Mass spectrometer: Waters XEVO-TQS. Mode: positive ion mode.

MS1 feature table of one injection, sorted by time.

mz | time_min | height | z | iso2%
56.129 | 4.78 | 1.2e7 | - | -
144.252 | 4.78 | 1.0e7 | - | -
58.434 | 4.78 | 9.1e6 | - | -
179.602 | 4.78 | 8.5e6 | - | -
58.370 | 4.78 | 6.3e6 | - | -
82.772 | 4.78 | 5.4e6 | - | -
221.803 | 4.78 | 5.3e6 | - | -
179.858 | 4.78 | 5.2e6 | - | -
180.243 | 4.78 | 5.1e6 | - | -
142.844 | 4.78 | 5.1e6 | - | -
222.251 | 4.78 | 4.9e6 | - | -
55.488 | 4.78 | 4.5e6 | - | -
222.315 | 4.78 | 4.4e6 | - | -
253.116 | 4.78 | 4.4e6 | - | -
285.389 | 4.78 | 4.3e6 | - | -
111.207 | 4.78 | 3.9e6 | - | -
250.619 | 4.78 | 3.5e6 | - | -
222.059 | 4.78 | 3.5e6 | - | -
60.996 | 4.78 | 3.4e6 | - | -
178.257 | 4.78 | 3.2e6 | - | -
130.163 | 4.78 | 3.1e6 | - | -
58.947 | 4.81 | 4.7e7 | - | -
58.755 | 4.81 | 4.2e7 | - | -
58.691 | 4.81 | 4.1e7 | - | -
145.469 | 4.81 | 4.0e7 | - | -
58.627 | 4.81 | 3.4e7 | - | -
59.908 | 4.81 | 2.7e7 | - | -
145.533 | 4.81 | 2.2e7 | - | -
147.454 | 4.81 | 2.2e7 | - | -
60.356 | 4.81 | 1.9e7 | - | -
59.459 | 4.81 | 1.8e7 | - | -
55.873 | 4.81 | 1.3e7 | - | -
56.001 | 4.81 | 1.1e7 | - | -
55.681 | 4.81 | 1.0e7 | - | -
55.937 | 4.81 | 1.0e7 | - | -
56.193 | 4.81 | 9.3e6 | - | -
269.765 | 4.81 | 8.4e6 | - | -
83.028 | 4.81 | 7.9e6 | - | -
82.964 | 4.81 | 7.8e6 | - | -
172.046 | 4.81 | 6.7e6 | - | -
82.900 | 4.81 | 6.6e6 | - | -
83.220 | 4.81 | 6.1e6 | - | -
172.878 | 4.81 | 6.0e6 | - | -
184.469 | 4.81 | 5.6e6 | - | -
172.238 | 4.81 | 5.4e6 | - | -
82.708 | 4.81 | 5.4e6 | - | -
144.060 | 4.81 | 4.9e6 | - | -
452.763 | 4.81 | 4.7e6 | - | -
73.998 | 4.81 | 4.6e6 | - | -
138.937 | 4.81 | 4.5e6 | - | -
250.683 | 4.81 | 4.2e6 | - | -
188.824 | 4.81 | 4.2e6 | - | -
171.533 | 4.81 | 4.1e6 | - | -
183.829 | 4.81 | 3.9e6 | - | -
222.187 | 4.81 | 3.9e6 | - | -
171.982 | 4.81 | 3.8e6 | - | -
182.356 | 4.81 | 3.8e6 | - | -
111.271 | 4.81 | 3.7e6 | - | -
110.759 | 4.81 | 3.7e6 | - | -
74.126 | 4.81 | 3.6e6 | - | -
173.775 | 4.81 | 3.5e6 | - | -
189.016 | 4.81 | 3.5e6 | - | -
268.548 | 4.81 | 3.0e6 | - | -
189.272 | 4.81 | 2.9e6 | - | -
236.403 | 4.84 | 7.7e6 | - | -
111.399 | 4.84 | 3.9e6 | - | -
284.941 | 4.84 | 3.8e6 | - | -
129.203 | 4.84 | 3.7e6 | - | -
129.011 | 4.84 | 3.5e6 | - | -
251.195 | 4.84 | 3.4e6 | - | -
150.272 | 4.84 | 3.2e6 | - | -
285.133 | 4.84 | 3.1e6 | - | -
235.571 | 4.88 | 1.6e7 | - | -
235.507 | 4.88 | 1.5e7 | - | -
235.442 | 4.88 | 1.3e7 | - | -
235.378 | 4.88 | 9.9e6 | - | -
235.314 | 4.88 | 9.4e6 | - | -
235.250 | 4.88 | 8.7e6 | - | -
234.994 | 4.88 | 7.7e6 | - | -
234.802 | 4.88 | 7.2e6 | - | -
234.866 | 4.88 | 7.2e6 | - | -
234.738 | 4.88 | 7.1e6 | - | -
252.732 | 4.88 | 4.9e6 | - | -
252.924 | 4.88 | 3.3e6 | - | -
195.228 | 4.91 | 7.8e6 | - | -
195.164 | 4.91 | 7.3e6 | - | -
194.971 | 4.91 | 7.2e6 | - | -
195.356 | 4.91 | 6.7e6 | - | -
194.907 | 4.91 | 6.5e6 | - | -
139.962 | 4.91 | 6.3e6 | - | -
195.292 | 4.91 | 5.7e6 | - | -
195.484 | 4.91 | 5.6e6 | - | -
195.420 | 4.91 | 5.5e6 | - | -
194.779 | 4.91 | 5.0e6 | - | -
195.612 | 4.91 | 4.1e6 | - | -
194.715 | 4.91 | 4.0e6 | - | -
278.602 | 4.91 | 3.6e6 | - | -
254.397 | 4.95 | 3.6e7 | - | -
254.269 | 4.95 | 3.1e7 | - | -
254.205 | 4.95 | 3.0e7 | - | -
